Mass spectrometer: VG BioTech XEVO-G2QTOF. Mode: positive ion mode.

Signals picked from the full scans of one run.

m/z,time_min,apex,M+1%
135.945,0.21,5.0e2,-
128.953,0.29,4.7e2,-
128.950,0.41,5.4e2,-
186.954,0.47,6.4e2,11
110.008,0.74,6.1e4,-
223.989,0.74,3.3e4,-
200.973,0.74,2.7e4,-
128.019,0.74,2.2e4,16
151.035,0.74,1.7e4,20
111.010,0.74,1.1e4,-
112.006,0.74,1.0e4,-
182.962,0.74,9.8e3,-
224.990,0.74,9.1e3,-
202.971,0.74,8.8e3,12
132.998,0.74,4.6e3,-
114.987,0.74,4.1e3,-
268.949,0.74,4.1e3,-
384.928,0.74,3.8e3,-
86.993,0.74,3.7e3,-
184.960,0.74,3.4e3,-
383.930,0.74,3.1e3,-
183.963,0.74,2.9e3,-
105.003,0.74,2.2e3,-
156.014,0.74,2.1e3,-
226.989,0.74,1.8e3,-
269.948,0.74,1.6e3,-
73.531,0.74,1.3e3,-
286.959,0.74,1.2e3,-
68.981,0.74,1.0e3,-
265.016,0.74,9.7e2,-
134.995,0.74,7.8e2,-
82.537,0.74,7.5e2,-
94.045,0.74,7.3e2,-
227.987,0.74,7.2e2,-
314.956,0.74,6.7e2,-
82.014,0.74,6.3e2,-
497.909,0.74,5.0e2,-
157.015,0.74,4.9e2,-
107.001,0.74,4.6e2,-
381.079,0.85,8.1e3,-
104.107,0.85,6.8e3,-
219.027,0.85,3.1e3,-
147.076,0.87,3.4e3,-
134.044,0.87,5.9e2,-
130.049,0.88,9.5e3,-
148.060,0.88,8.9e3,5
249.038,0.88,5.1e3,-
162.111,0.88,7.0e2,-
84.044,0.88,6.5e2,-
279.048,0.88,4.9e2,-
118.086,0.89,4.9e3,-
233.063,0.89,9.7e2,-
175.060,0.89,6.4e2,-
286.093,0.93,2.5e3,-
143.082,0.93,1.8e3,-
116.070,0.93,1.8e3,-
202.952,0.93,9.3e2,-
157.050,0.93,8.7e2,-
129.054,0.93,6.0e2,-
98.983,0.93,5.8e2,-
381.079,0.95,2.5e4,12
365.106,0.95,2.0e3,-
193.071,0.95,1.9e3,-
325.113,0.95,1.9e3,14
145.049,0.95,1.5e3,-
124.039,0.95,1.4e3,-
396.036,0.95,1.4e3,20
261.037,0.95,1.1e3,-
85.028,0.95,1.1e3,-
228.050,0.95,1.0e3,-
128.107,0.95,9.7e2,-
97.028,0.95,7.7e2,-
139.039,0.95,6.3e2,-
111.044,0.95,5.8e2,-
99.045,0.95,5.8e2,-
490.179,0.95,5.7e2,-
558.087,0.95,5.6e2,-
69.034,0.95,5.5e2,-
686.251,0.95,5.1e2,-
186.075,0.95,4.4e2,-
142.122,0.96,6.2e3,10
132.138,0.96,4.3e3,-
127.039,0.96,3.1e3,10
229.155,0.96,1.3e3,14
337.090,0.96,1.2e3,-
181.052,0.96,1.0e3,-
332.130,0.96,7.6e2,-
163.059,0.96,6.5e2,-
206.101,0.96,6.4e2,-
160.097,0.96,6.0e2,-
172.098,0.96,4.4e2,-
241.155,0.98,9.8e2,-
352.137,0.98,8.8e2,32
307.096,0.98,6.5e2,-
308.091,0.99,7.6e3,18
179.048,0.99,7.5e2,-
198.151,0.99,4.5e2,-
198.146,1.05,4.9e2,-
344.088,1.07,6.1e2,-
160.060,1.09,8.2e2,-
205.951,1.10,9.6e2,-
277.972,1.11,6.3e2,20
277.935,1.12,7.9e2,-
381.081,1.14,4.4e2,-
202.951,1.18,9.5e2,-
118.086,1.19,4.8e2,-
174.076,1.20,4.8e2,-
124.039,1.23,5.3e2,-
141.960,1.25,5.2e2,-
139.004,1.27,5.5e2,-
160.096,1.28,7.9e2,-
132.138,1.28,2.9e3,10
307.095,1.29,8.3e2,-
337.090,1.29,4.4e2,-
128.107,1.30,1.0e3,11
344.132,1.34,5.3e2,-
141.958,1.35,4.9e2,-
179.048,1.39,1.4e3,6
308.091,1.40,1.3e4,12
229.154,1.40,6.6e2,-
310.087,1.42,7.3e2,-
137.060,1.42,5.8e2,-
233.061,1.42,4.6e2,-
172.096,1.45,5.0e2,-
198.146,1.46,5.2e2,-
335.940,1.47,5.6e2,-
263.958,1.47,5.2e2,-
139.002,1.48,1.7e3,-
157.013,1.48,9.1e2,-
393.983,1.48,5.9e2,20
111.007,1.48,6.5e2,-
147.030,1.50,5.5e2,-
147.027,1.51,6.8e2,-
437.975,1.51,5.1e2,-
129.018,1.51,2.5e3,-
291.953,1.52,4.8e2,-
130.966,1.57,5.0e2,-
130.049,1.58,4.9e2,-
141.958,1.64,7.7e2,-
202.951,1.65,6.2e2,-
344.091,1.66,1.1e3,-
308.091,1.68,5.2e2,-
241.155,1.68,4.5e2,-
229.154,1.69,4.5e2,-
202.951,1.70,5.1e2,-
332.133,1.75,1.6e3,-
198.148,1.76,1.2e3,-
136.075,1.77,7.1e2,-
182.081,1.78,2.9e3,-
165.054,1.78,1.4e3,-
202.954,1.78,4.9e2,-
221.092,1.79,2.0e3,16
175.086,1.79,9.6e2,-
121.064,1.81,3.2e3,8
241.155,1.81,1.6e3,17
176.091,1.81,5.2e2,-
307.085,1.81,5.1e2,-
132.102,1.82,2.5e3,-
138.091,1.82,9.5e2,-
352.139,1.84,2.4e3,25
237.087,1.86,8.5e2,12
167.070,1.86,7.9e2,-
86.096,1.86,5.0e2,-
171.064,1.92,4.6e2,-
202.951,1.92,4.5e2,-
202.180,1.92,9.7e3,14
200.164,1.92,1.6e3,-
181.049,1.95,4.8e2,-
229.155,1.96,2.3e3,8
325.140,1.97,2.3e3,-
197.081,1.99,2.1e3,-
198.079,1.99,5.1e2,-
163.039,1.99,1.2e3,17
259.077,1.99,8.2e2,-
211.062,1.99,5.7e2,-
415.098,1.99,5.4e2,38
221.092,2.00,2.9e3,-
259.074,2.00,9.6e2,-
165.055,2.00,5.8e2,-
355.104,2.00,4.8e2,-
203.081,2.01,3.2e3,14
352.139,2.01,1.5e3,31
175.086,2.01,1.4e3,-
151.075,2.05,1.2e4,-
168.102,2.05,4.3e3,-
432.225,2.06,6.7e2,-
303.084,2.06,6.7e2,-
476.122,2.07,1.4e3,-
361.179,2.08,1.4e3,-
197.059,2.08,1.2e3,-
240.159,2.08,9.3e2,-
172.579,2.09,6.9e2,-
293.150,2.09,5.9e2,20
327.120,2.09,6.8e2,-
605.237,2.10,5.3e2,30
181.049,2.11,5.8e2,-
181.064,2.13,2.7e3,-
311.127,2.13,8.3e2,-
271.074,2.13,7.1e2,-
293.119,2.13,6.6e2,12
605.228,2.14,6.0e2,19
127.071,2.15,8.2e2,-
345.143,2.15,5.6e2,27
163.038,2.16,1.2e4,10
355.102,2.16,5.6e3,-
411.067,2.16,1.2e3,11
467.049,2.16,6.8e2,-
328.195,2.19,1.0e3,-
353.088,2.19,6.8e2,-
321.095,2.19,5.9e2,-
371.097,2.19,5.8e2,-
147.066,2.19,5.8e2,-
345.184,2.21,6.6e2,-
251.139,2.21,9.4e3,-
164.582,2.21,8.6e2,24
123.043,2.22,7.8e2,-
337.091,2.23,5.4e2,-
193.071,2.24,1.9e3,-
167.069,2.24,6.4e2,-
305.078,2.25,6.0e2,-
373.113,2.26,8.2e2,29
166.086,2.28,6.9e3,7
120.080,2.28,2.7e3,15
121.064,2.28,8.3e2,-
138.091,2.28,6.8e2,-
135.067,2.29,1.1e3,-
158.069,2.29,1.1e3,-
361.138,2.29,9.8e2,-
197.080,2.30,2.3e3,11
307.092,2.33,5.7e3,-
261.087,2.34,1.1e3,-
245.094,2.34,6.8e2,-
289.082,2.35,3.4e3,-
130.966,2.35,4.6e2,-
355.149,2.36,1.4e3,-
158.961,2.36,1.1e3,-
308.098,2.36,5.6e2,-
359.090,2.37,9.1e2,16
483.197,2.37,7.8e2,-
355.107,2.38,4.6e2,-
171.065,2.40,1.3e3,16
385.112,2.40,7.4e2,-
373.110,2.40,5.6e2,-
202.106,2.40,4.6e2,-
220.118,2.41,5.4e3,15
139.039,2.41,5.1e2,-
251.139,2.43,2.8e4,15
355.146,2.43,7.6e2,-
337.138,2.43,5.5e2,-
138.054,2.43,5.2e2,-
213.077,2.43,4.8e2,-
355.150,2.44,1.9e3,15
182.081,2.44,6.6e2,-
155.033,2.44,6.0e2,-
193.071,2.47,6.3e2,-
283.165,2.47,6.5e3,21
167.070,2.47,4.5e2,-
355.102,2.48,1.8e3,15
327.110,2.48,6.3e2,-
396.131,2.48,6.0e2,-
337.092,2.49,1.1e3,-
181.048,2.49,5.4e2,-
211.096,2.49,4.4e2,-
179.034,2.50,4.7e2,-
157.049,2.51,4.6e2,-
235.145,2.52,1.2e3,18
195.065,2.55,7.6e2,-
206.044,2.55,6.8e3,10
251.138,2.55,4.5e2,-
153.054,2.56,9.2e2,-
209.155,2.56,4.6e2,-
281.100,2.57,8.5e2,-
135.101,2.57,5.4e2,-
335.111,2.58,1.2e3,-
342.212,2.58,1.4e3,-
137.059,2.58,9.5e2,-
179.031,2.59,4.5e2,-
691.193,2.62,1.5e3,-
517.125,2.64,1.0e3,-
518.138,2.66,7.3e2,-
736.153,2.66,4.8e2,54
515.118,2.67,3.1e3,12
242.139,2.67,2.8e3,-
223.134,2.67,1.8e3,-
705.165,2.67,1.2e3,39
341.066,2.67,6.5e2,-
265.155,2.69,1.6e4,17
355.102,2.69,5.9e3,17
177.052,2.69,7.0e2,-
803.130,2.69,5.4e2,51
163.039,2.71,1.5e4,12
181.051,2.71,6.3e2,-
287.115,2.71,4.5e2,-
448.195,2.72,1.7e3,-
160.078,2.72,1.2e3,-
169.049,2.72,5.2e2,-
321.142,2.73,5.1e2,-
307.168,2.77,1.4e3,-
692.202,2.77,1.1e3,-
273.059,2.77,1.0e3,-
747.157,2.77,6.0e2,-
762.111,2.77,5.8e2,25
808.125,2.77,5.5e2,-
335.125,2.77,5.3e2,-
517.135,2.78,3.5e3,19
205.121,2.78,8.5e2,-
402.573,2.78,6.9e2,43
726.234,2.78,6.0e2,-
463.131,2.78,4.5e2,-
481.135,2.79,8.5e2,-
726.213,2.79,5.8e2,-
463.121,2.79,4.4e2,-
188.070,2.81,1.4e3,-
205.097,2.81,1.2e3,-
181.085,2.83,1.2e4,-
281.100,2.83,9.0e2,-
499.141,2.84,1.6e3,-
337.094,2.84,9.1e2,-
1418.369,2.84,4.8e2,-
708.174,2.84,4.7e2,-
709.198,2.86,1.8e4,34
691.187,2.86,6.9e3,35
707.182,2.86,4.0e3,32
1417.384,2.86,1.1e3,68
516.122,2.86,6.9e2,-
265.154,2.90,1.1e4,13
242.138,2.90,4.8e3,-
594.259,2.90,1.2e3,-
447.111,2.90,1.2e3,15
295.061,2.90,7.5e2,-
487.124,2.90,6.6e2,-
705.171,2.91,9.1e2,-
627.155,2.94,4.4e4,30
465.102,2.94,5.8e3,21
207.101,2.94,7.3e2,-
774.219,2.94,5.5e2,-
630.154,2.94,4.7e2,-
316.138,2.98,5.3e2,-
209.153,3.03,7.8e2,-
499.122,3.03,4.5e2,-
318.154,3.04,2.2e3,-
535.145,3.04,7.3e2,-
301.037,3.05,7.3e2,-
156.102,3.05,5.1e2,-
181.050,3.07,1.3e3,-
175.147,3.07,7.3e2,-
181.088,3.07,4.4e2,-
163.039,3.09,1.5e5,11
355.102,3.09,9.1e4,18
559.111,3.09,8.8e3,49
393.058,3.09,3.2e3,-
400.160,3.09,3.1e3,-
145.027,3.09,1.6e3,-
337.092,3.09,1.5e3,-
560.614,3.09,8.2e2,42
353.087,3.10,2.3e3,17
736.156,3.10,1.1e3,74
558.115,3.10,5.1e2,-
1116.199,3.10,4.5e2,-
401.170,3.10,4.4e2,-
578.260,3.16,2.5e3,26
612.161,3.16,1.2e3,-
239.128,3.16,8.6e2,-
517.131,3.16,5.2e2,-
221.117,3.17,2.2e3,-
133.064,3.17,8.3e2,-
402.185,3.17,6.1e2,-
535.142,3.19,6.6e2,-
181.085,3.20,6.8e2,-
641.173,3.21,2.4e3,19
158.963,3.21,5.1e2,-
440.150,3.22,6.0e2,-
310.165,3.23,7.7e3,18
207.138,3.24,3.5e3,-
387.198,3.24,1.5e3,-
225.149,3.24,1.4e3,-
369.118,3.24,8.8e2,-
189.127,3.24,5.5e2,-
441.117,3.29,1.1e3,-
448.216,3.29,8.2e2,-
293.116,3.30,1.3e3,-
478.152,3.30,5.3e2,-
595.165,3.31,3.7e3,-
197.080,3.31,2.5e3,-
193.086,3.33,3.7e3,12
161.059,3.33,3.0e3,-
131.048,3.33,1.0e3,-
207.065,3.34,1.5e4,12
225.075,3.34,6.0e3,13
578.262,3.34,1.7e3,20
177.054,3.34,1.6e3,-
694.223,3.34,6.5e2,-
307.093,3.36,9.6e3,15
289.082,3.36,8.3e3,14
175.148,3.36,1.9e3,-
195.064,3.36,8.2e2,-
693.219,3.36,8.0e2,-
197.116,3.36,6.2e2,-
163.039,3.38,3.3e4,-
355.102,3.38,5.5e3,-
